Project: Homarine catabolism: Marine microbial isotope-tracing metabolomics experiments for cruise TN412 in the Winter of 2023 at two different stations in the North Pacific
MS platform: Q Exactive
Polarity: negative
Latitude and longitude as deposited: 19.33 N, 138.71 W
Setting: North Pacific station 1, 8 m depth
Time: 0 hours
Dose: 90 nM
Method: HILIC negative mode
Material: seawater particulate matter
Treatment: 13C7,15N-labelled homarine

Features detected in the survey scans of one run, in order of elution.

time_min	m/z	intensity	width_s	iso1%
19.56	110.043	2.0e5	43	-
19.56	96.056	1.9e5	41	-
19.56	255.100	8.2e4	70	-
19.56	146.046	7.6e4	48	-
19.56	144.019	6.8e4	6	-
19.56	240.089	6.2e4	16	-
19.56	224.094	5.5e4	11	-
19.56	217.084	5.5e4	9	-
19.56	127.014	5.0e4	17	-
19.56	181.073	4.7e4	31	-
19.56	227.105	4.7e4	8	-
19.56	151.070	4.5e4	9	-
19.58	107.043	5.1e5	61	-
19.58	107.024	5.0e5	48	-
19.58	171.067	4.9e5	159	-
19.58	147.067	4.0e5	158	-
19.58	96.008	1.8e5	21	-
19.58	117.020	1.6e5	4	-
19.58	142.040	1.3e5	12	-
19.58	210.078	1.2e5	103	-
19.58	228.089	1.2e5	8	-
19.58	155.035	8.7e4	18	-
19.58	61.036	8.4e4	49	-
19.58	199.073	7.0e4	24	-
19.58	123.038	6.3e4	8	-
19.58	170.047	6.3e4	27	-
19.58	164.057	5.3e4	10	-
19.58	132.039	5.0e4	4	-
19.58	186.067	4.7e4	23	-
19.58	156.041	4.6e4	8	-
19.60	226.073	7.6e4	8	-
19.60	163.070	5.3e4	18	-
19.60	255.923	4.6e4	7	-
19.63	115.075	1.7e5	203	-
19.63	91.021	1.4e5	162	-
19.66	121.028	9.0e4	9	-
19.66	138.019	6.9e4	40	-
19.66	99.925	4.5e4	16	-
19.69	164.082	1.2e5	68	-
19.69	66.017	5.4e4	23	-
